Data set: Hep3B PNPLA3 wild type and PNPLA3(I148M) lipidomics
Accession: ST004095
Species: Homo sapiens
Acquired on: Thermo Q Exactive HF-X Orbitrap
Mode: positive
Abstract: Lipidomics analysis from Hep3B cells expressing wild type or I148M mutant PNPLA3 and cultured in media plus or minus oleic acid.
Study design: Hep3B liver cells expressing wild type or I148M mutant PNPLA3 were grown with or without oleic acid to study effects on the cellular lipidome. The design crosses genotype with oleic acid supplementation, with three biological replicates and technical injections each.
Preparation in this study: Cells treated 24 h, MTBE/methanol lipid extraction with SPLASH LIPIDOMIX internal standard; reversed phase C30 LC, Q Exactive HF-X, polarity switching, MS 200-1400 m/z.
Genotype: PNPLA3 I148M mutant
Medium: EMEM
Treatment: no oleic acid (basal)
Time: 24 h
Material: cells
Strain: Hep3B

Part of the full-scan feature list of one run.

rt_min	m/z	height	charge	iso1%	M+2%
15.98	814.6208	5.5e5	-	-	-
15.99	781.2468	5.8e5	-	-	-
15.99	794.1699	5.8e5	-	-	-
16.02	806.6059	7.8e5	1	48	-
16.04	844.6691	1.5e6	-	-	-
16.04	864.6467	8.5e5	-	-	-
16.04	920.6374	6.7e5	1	47	-
16.05	526.4312	1.9e6	-	-	-
16.08	843.6663	4.6e6	-	-	-
16.08	850.6687	2.7e6	1	54	19
16.08	812.6152	1.3e6	1	67	-
16.08	615.5800	9.6e5	-	-	-
16.08	787.7372	6.8e5	1	48	-
16.10	1339.8823	6.7e6	1	69	30
16.10	1356.9088	3.7e6	1	74	33
16.10	839.7001	2.6e6	1	52	16
16.10	678.6504	2.6e6	1	44	-
16.10	1361.8643	2.1e6	1	80	33
16.10	672.5685	9.9e5	1	45	-
16.11	593.5976	3.8e6	1	42	10
16.11	838.6298	1.8e6	1	47	-
16.11	794.6059	6.5e5	1	63	-
16.13	832.6633	4.4e6	1	59	18
16.13	892.6787	2.6e6	1	56	21
16.13	792.6721	2.3e6	1	65	18
16.13	630.6179	1.0e6	1	46	-
16.13	960.7355	7.7e5	1	74	-
16.13	648.6276	7.4e5	-	-	-
16.14	1152.7976	5.6e6	1	62	24
16.14	846.5972	1.1e6	-	-	-
16.14	1174.7797	6.3e5	1	76	-
16.14	716.6213	5.3e5	-	-	-
16.17	690.6029	1.1e6	1	62	19
16.17	695.5579	1.0e6	1	58	-
16.17	1162.8181	7.1e5	1	85	-
16.20	669.5425	1.4e6	1	59	-
16.20	664.5872	1.2e6	-	-	-
16.20	725.6083	6.0e5	-	-	-
16.20	794.6418	5.9e5	-	-	-
16.20	652.6241	5.3e5	1	41	-
16.23	811.6594	5.8e5	-	-	-
16.26	766.6557	8.7e5	1	66	-
16.27	642.6190	7.2e5	1	54	-
16.29	630.5792	3.0e6	1	50	10
16.29	608.5975	3.0e6	1	45	14
16.29	660.6290	9.9e5	1	49	-
16.29	682.6111	9.0e5	-	-	-
16.29	652.6347	8.1e5	1	44	-
16.29	740.6388	5.7e5	1	61	-
16.29	896.6375	5.4e5	-	-	-
16.30	590.5869	2.8e6	1	50	13
16.30	800.6158	1.7e6	1	58	-
16.30	1007.2885	9.9e5	1	85	81
16.30	897.6381	5.1e5	1	58	-
16.32	868.6782	1.3e6	-	-	-
16.32	717.6124	8.2e5	-	-	-
16.35	572.5765	6.6e5	1	51	-
16.36	990.7450	1.4e6	1	63	21
16.36	716.6190	8.5e5	-	-	-
16.38	939.8484	3.2e6	1	71	27
16.38	852.6422	6.0e5	1	65	-
16.39	846.6222	1.5e6	1	57	16
16.39	956.8748	7.3e5	1	69	-
16.39	1177.8306	6.7e5	1	71	-
16.39	919.8789	6.6e5	1	72	-
16.40	1268.0956	2.3e6	1	103	41
16.40	866.6627	1.2e6	1	55	-
16.40	869.6823	8.3e5	1	32	-
16.42	1153.8296	5.7e6	1	66	26
16.42	1158.7850	3.9e6	1	75	28
16.42	367.3206	3.1e6	1	26	-
16.42	1294.1117	2.0e6	1	78	38
16.42	632.6338	1.6e6	1	56	-
16.42	1118.7923	1.5e6	1	65	30
16.42	650.6419	6.3e5	1	46	-
16.42	1321.1310	5.9e5	-	-	-
16.43	671.5585	6.4e6	1	50	13
16.43	687.5334	2.1e6	-	-	-
16.43	832.6216	1.5e6	1	48	-
16.45	631.5650	1.3e6	1	56	-
16.45	670.6070	7.0e5	-	-	-
16.46	827.7004	5.8e6	-	-	-
16.46	648.6283	1.9e6	1	47	-
16.46	630.6181	1.6e6	1	47	-
16.48	656.5953	3.3e6	-	-	-
16.48	780.6709	2.4e6	1	50	14
16.48	820.6625	2.2e6	1	54	14
16.48	703.6542	6.5e5	-	-	-
16.49	579.5347	6.2e6	1	41	9
16.49	313.2735	5.2e6	1	21	-
16.49	635.5011	4.4e6	1	39	11
16.49	1211.1102	1.6e6	1	82	-
16.49	1237.1262	1.1e6	1	89	35
16.49	1253.1339	1.0e6	1	91	39
16.49	678.6507	9.9e5	1	32	-
16.49	965.8642	8.9e5	1	55	-
16.49	1232.0397	8.5e5	1	81	-
16.49	678.6028	5.5e5	-	-	-
16.49	1258.0559	5.5e5	1	86	60
16.51	1242.0810	5.0e6	1	82	36
16.51	605.5503	4.0e6	1	37	9
16.51	339.2893	3.4e6	1	25	-
16.51	830.7077	2.3e6	1	59	17
16.51	688.5202	8.1e5	-	-	-
16.51	854.7063	5.9e5	1	51	-
16.52	661.5167	3.4e6	1	44	16
16.52	790.6865	2.4e6	1	29	-
16.52	684.6117	1.5e6	-	-	-
16.54	732.5899	5.1e5	1	40	-
16.58	826.6310	1.1e6	1	53	-
16.60	758.6061	1.4e6	1	40	-
16.63	580.6027	2.5e6	1	47	-
16.63	602.5847	5.8e5	1	26	-
16.64	850.6303	1.3e6	1	59	-
16.64	684.6503	9.8e5	-	-	-
16.64	622.6131	5.8e5	-	-	-
16.66	1318.2328	4.7e6	1	89	44
16.66	686.5850	3.2e6	1	52	18
16.66	612.6077	2.1e6	1	48	12
16.66	1296.2504	1.2e6	1	97	51
16.66	676.6716	9.6e5	1	40	-
16.66	654.6114	7.8e5	1	45	-
16.66	264.2685	7.0e5	-	-	-
16.66	654.6416	6.7e5	1	58	-
16.66	707.7025	5.5e5	-	-	-
16.67	974.7500	3.6e6	1	62	21
16.67	706.6812	7.7e5	-	-	-
16.67	996.7329	5.3e5	1	61	-
16.72	808.6214	2.6e6	1	47	13
16.72	1026.9473	7.3e5	-	-	-
16.73	828.6945	4.4e6	1	54	16
16.73	947.9113	3.8e6	1	62	20
16.73	1011.9171	2.5e6	1	84	30
16.73	989.8618	2.0e6	1	66	24
16.73	838.6309	1.7e6	1	67	21
16.73	810.6820	1.6e6	1	49	-
16.73	856.6783	6.5e5	-	-	-
16.73	1025.9350	5.8e5	-	-	-
16.73	986.9121	5.3e5	-	-	-
16.78	826.6679	5.8e5	-	-	-
16.81	823.6666	2.0e6	1	56	-
16.81	838.7113	1.6e6	1	55	15
16.82	724.6049	2.4e6	-	-	-
16.82	628.5996	2.0e6	1	48	-
16.82	650.6567	1.4e6	1	44	-
16.82	860.6943	5.0e5	1	45	-
16.84	666.6517	5.9e6	1	42	12
16.84	660.5690	2.3e6	1	42	10
16.84	1266.2015	1.7e6	1	92	44
16.84	586.5920	1.3e6	1	40	-
16.84	708.6091	9.1e5	-	-	-
16.84	697.6613	7.8e5	1	49	-
16.84	634.6132	7.2e5	1	45	-
16.84	264.2686	6.2e5	-	-	-
16.84	986.8829	6.0e5	-	-	-
16.84	1076.7891	5.1e5	-	-	-
16.85	714.6903	5.9e5	1	60	-
16.87	674.6456	1.0e6	1	57	-
16.87	696.6258	7.3e5	1	44	-
16.87	656.6338	7.3e5	1	47	-
16.88	729.6602	2.7e6	-	-	-
16.88	1102.8045	5.6e5	1	83	-
16.91	1054.2971	3.6e6	1	101	103
16.91	1081.3074	5.4e5	1	89	105
16.93	828.6475	1.8e6	1	51	-
16.94	636.6291	1.2e6	-	-	-
16.96	246.1012	1.2e6	-	-	-
17.00	751.5637	6.7e5	1	50	-
17.00	698.6089	5.1e5	-	-	-
17.02	876.6468	4.3e6	1	63	27
17.02	892.6804	7.1e5	-	-	-
17.02	800.6510	6.8e5	-	-	-
17.03	614.6225	6.8e5	1	36	-
17.03	1624.3877	6.4e5	1	93	60
17.03	856.7350	5.5e5	-	-	-
17.06	1318.2327	4.8e6	1	87	40
17.06	1296.2508	1.4e6	1	98	49
17.06	654.6380	1.4e6	1	48	-
17.06	262.2529	7.4e5	-	-	-
17.06	468.3895	7.1e5	-	-	-
17.06	780.6257	5.7e5	1	60	-
17.06	1460.3180	5.6e5	-	-	-
17.08	686.5851	3.2e6	1	49	15
17.08	612.6079	2.1e6	1	45	-
17.08	706.6812	9.3e5	-	-	-
17.08	707.7030	5.3e5	1	67	-
17.09	383.3307	8.1e5	-	-	-
17.11	876.6851	1.1e6	1	57	-
17.17	730.6608	1.2e6	-	-	-
17.20	662.6447	1.8e6	1	64	18
17.20	684.6215	1.4e6	-	-	-
17.20	644.6342	1.3e6	1	59	28
17.20	624.6286	1.2e6	1	39	-
17.20	727.5633	9.1e5	1	49	-
17.20	722.6102	5.0e5	-	-	-
17.24	874.6242	1.0e6	1	49	-
17.26	844.6788	5.6e6	1	54	39
17.26	650.6419	7.2e5	1	57	-
17.27	698.6080	8.4e5	-	-	-
17.29	776.6525	2.4e6	1	50	16
17.29	878.6601	1.9e6	1	54	-
17.29	725.6124	9.7e5	-	-	-
17.30	1011.9168	5.3e6	1	69	29
17.30	984.9047	4.6e6	1	83	-
17.30	870.6940	4.1e6	1	61	21
17.30	989.8609	3.8e6	1	67	24
17.30	1026.9459	1.4e6	1	37	-
17.30	1025.9327	1.0e6	-	-	-
17.32	947.9109	5.3e6	1	66	26
17.32	802.6312	4.4e6	1	52	13
17.32	803.6729	7.9e5	-	-	-
17.32	822.5510	7.1e5	-	-	-
17.32	808.9335	7.1e5	-	-	-
17.32	991.9498	5.2e5	1	52	-
17.33	703.5677	1.2e6	1	54	-
17.33	668.6543	8.5e5	1	50	-
17.33	701.5484	7.4e5	-	-	-
17.33	918.6921	5.8e5	1	69	-
17.33	797.6902	5.7e5	1	59	-
17.33	696.5928	5.5e5	1	49	-
17.33	816.7733	5.0e5	-	-	-
17.35	369.3513	1.6e6	1	29	-
17.35	1164.8336	1.1e6	1	61	27
17.35	878.6996	7.5e5	-	-	-
17.35	905.6700	6.1e5	-	-	-
17.35	548.5397	5.2e5	1	40	-
17.36	920.7086	9.0e5	1	66	29
17.38	852.6842	3.1e6	1	57	23
17.39	680.6663	3.3e6	-	-	-
17.39	674.5837	1.4e6	1	54	14
17.42	1128.3149	2.1e6	1	109	-
17.42	828.6465	1.7e6	1	48	-
17.42	624.6281	6.5e5	1	39	-
17.44	818.6625	1.6e6	1	54	-
17.45	1283.1574	6.6e6	1	89	43
17.45	1288.1121	2.0e6	1	85	40
17.45	673.5739	1.0e6	-	-	-
17.45	1325.1963	8.2e5	1	62	-
17.47	1246.1620	2.9e6	1	83	35
17.47	1310.1676	2.3e6	1	101	58
17.47	600.6078	1.3e6	1	40	-
17.47	694.6335	8.2e5	1	50	-
17.48	269.2262	9.6e5	1	22	-
17.48	640.6023	6.7e5	1	62	-
17.51	826.7131	8.7e5	-	-	-
17.54	995.9107	6.8e5	1	74	-
17.56	634.6498	4.2e6	1	43	11
17.56	656.6317	1.1e6	1	35	-
17.56	678.6881	5.2e5	-	-	-
17.56	607.5663	5.1e5	-	-	-
17.56	896.7060	5.1e5	-	-	-
17.57	647.5587	1.6e6	1	45	-
17.57	642.6030	9.0e5	1	47	-
17.59	662.6444	1.4e6	-	-	-
17.59	644.6346	1.1e6	1	52	-
17.62	854.6590	1.3e6	1	59	20
17.65	676.6603	3.1e6	1	54	12
17.65	698.6422	2.8e6	1	48	13
17.65	658.6494	2.2e6	1	45	18
17.65	894.6939	1.4e6	1	58	-
17.65	816.6519	6.2e5	1	56	-
17.65	720.6975	5.3e5	1	47	-
17.66	823.6767	1.6e6	-	-	-
17.68	652.6743	6.5e5	1	46	-
17.70	608.6341	5.4e6	1	43	12
17.70	630.6161	1.2e6	1	45	-
17.70	834.7201	5.1e5	1	54	-
17.71	822.6734	2.6e6	-	-	-
17.72	638.6467	8.6e5	1	50	-
17.72	736.6447	6.7e5	1	57	-
17.72	1004.7896	6.3e5	1	65	-
17.74	760.6911	8.6e5	-	-	-
17.75	710.6301	5.7e5	1	55	-
17.79	1030.8046	1.2e6	1	64	22
17.80	1056.8203	8.8e5	1	55	24
17.82	577.5186	7.8e5	1	38	-
17.83	1202.3336	1.4e6	-	-	-
17.83	696.5920	5.6e5	1	54	-
17.85	1203.3352	1.8e6	1	103	71
17.85	656.6282	1.5e6	1	50	-
17.85	678.6871	1.4e6	1	54	-
17.85	709.7191	9.9e5	1	53	-
17.85	856.6765	5.7e5	1	48	-
17.87	1322.2637	5.2e6	1	94	52
17.87	688.6004	3.5e6	1	54	18
17.87	614.6232	3.4e6	1	43	13
17.87	1300.2814	3.2e6	1	92	44
17.87	264.2683	1.4e6	-	-	-
17.87	708.6976	9.9e5	-	-	-
17.87	383.3306	9.0e5	-	-	-
17.87	1306.2742	7.7e5	1	98	-
17.87	1284.2873	6.5e5	1	87	-
17.87	779.7950	5.1e5	1	61	-
17.88	840.7290	2.7e6	1	53	-
17.88	1412.9590	6.7e5	1	74	-
17.88	822.7177	6.5e5	1	76	-
17.89	862.7084	5.4e5	1	62	-
17.94	735.5696	1.4e6	1	41	28
17.94	812.6779	1.1e6	-	-	-
17.94	817.6320	5.1e5	-	-	-
17.96	838.6911	1.5e6	1	69	16
17.96	721.5803	8.3e5	1	48	-
17.96	217.1046	7.8e5	-	-	-
17.96	743.6380	5.0e5	1	47	-
17.97	829.7165	3.2e6	1	54	-
17.97	271.1515	1.4e6	-	-	-
18.04	761.6967	5.7e5	-	-	-
18.05	830.6633	4.5e6	1	56	16
18.05	658.6493	1.0e6	1	51	-
18.06	676.6604	1.5e6	1	48	-
18.06	698.6425	9.7e5	1	54	20
18.08	995.9115	1.3e6	1	87	33
18.11	1362.9440	1.1e6	1	80	36
18.11	914.7233	7.6e5	1	58	-
18.13	744.6968	5.0e5	-	-	-
18.14	795.6285	6.4e6	1	64	21
18.14	839.6640	4.9e6	1	61	18
18.14	817.6103	4.5e6	1	61	19
18.14	622.6498	1.6e6	1	48	-
18.14	833.5844	1.3e6	1	59	-
18.14	868.6798	1.0e6	1	65	-
18.14	854.6990	7.3e5	1	79	-
18.14	796.6989	6.5e5	-	-	-
18.14	940.7387	5.7e5	1	86	30
18.16	652.6601	1.7e6	1	49	-
18.16	711.5687	1.7e6	1	64	18
18.16	671.5762	6.5e5	1	50	-
18.16	880.6757	5.3e5	1	58	-
18.16	706.6138	5.1e5	-	-	-
18.17	1388.9599	4.8e6	1	89	40
18.17	1438.9745	1.1e6	1	91	-
18.17	1371.9333	8.4e5	1	89	44
18.17	864.7079	7.0e5	-	-	-
18.21	1276.3536	1.0e6	1	122	-
18.21	1393.9135	6.6e5	1	98	35
18.22	864.7649	1.2e6	1	64	-
18.22	839.6970	7.3e5	-	-	-
18.24	762.6605	1.1e6	1	50	-
18.25	788.6759	1.8e6	1	54	18
18.25	838.7489	8.5e5	1	62	-
18.25	914.7813	6.0e5	-	-	-
18.27	938.7811	5.9e5	1	89	-
18.27	793.6327	5.2e5	-	-	-
18.29	1397.9487	2.3e6	1	81	33
18.29	1464.9907	2.1e6	1	93	-
18.29	1419.9268	1.3e6	1	86	46
18.29	573.4873	8.0e5	1	45	-
18.29	912.7650	6.7e5	1	50	-
18.30	664.6609	3.9e6	-	-	-
18.30	646.6500	2.9e6	1	52	15
18.30	708.6970	6.7e5	-	-	-
18.30	521.4565	5.3e5	1	39	-
18.32	743.6154	3.1e6	1	51	-
18.32	696.6503	1.8e6	1	51	14
18.32	759.5918	1.0e6	-	-	-
18.32	467.4094	7.6e5	1	32	-
18.33	712.6448	5.3e6	1	54	14
18.33	722.6654	1.6e6	1	51	-
18.33	717.6030	1.4e6	1	51	19
18.33	423.3828	6.8e5	-	-	-
18.33	794.6862	6.3e5	1	58	-
18.33	495.4409	6.0e5	-	-	-
18.33	727.6189	6.0e5	1	62	-
18.33	313.2737	5.1e5	-	-	-
18.34	652.6601	1.9e6	1	52	-
18.34	493.4250	7.9e5	1	36	-
18.36	890.7229	1.1e6	1	73	-
18.36	893.7924	7.2e5	1	40	-
18.37	940.7385	4.2e6	1	63	-
18.37	1423.9635	1.9e6	-	-	-
18.37	866.7793	1.6e6	1	68	23
18.37	945.6943	9.5e5	1	59	-
18.37	917.7402	9.0e5	1	43	-
18.37	871.7360	8.8e5	-	-	-
18.37	577.5186	6.6e5	-	-	-
18.37	1376.9596	5.0e5	1	90	-
18.39	1445.9417	1.4e6	1	85	42
18.39	687.5711	9.6e5	1	64	-
18.39	864.7061	9.2e5	-	-	-
18.39	846.7232	5.2e5	-	-	-
18.40	840.7630	1.1e6	1	45	-
18.40	1032.8198	1.1e6	1	56	-
18.40	662.6815	5.5e5	-	-	-
18.42	369.3514	2.4e6	1	31	-
18.42	966.7540	1.8e6	1	83	-
18.42	1424.9664	1.6e6	1	63	26
18.43	1058.8353	1.4e6	1	70	27
18.43	838.7487	6.2e5	-	-	-
18.43	605.5501	6.1e5	1	57	-
18.43	520.5089	6.0e5	-	-	-
18.45	1491.0061	1.7e6	1	85	-
18.47	840.7073	6.8e6	1	73	28
18.47	1402.9753	2.1e6	1	90	35
18.47	845.6609	1.5e6	-	-	-
18.47	865.7097	1.1e6	-	-	-
18.47	518.4930	7.9e5	-	-	-
18.47	599.5032	6.9e5	1	32	-
18.47	835.6200	6.1e5	1	57	-
18.48	814.6914	6.9e6	-	-	-
18.48	903.6619	1.7e6	1	64	30
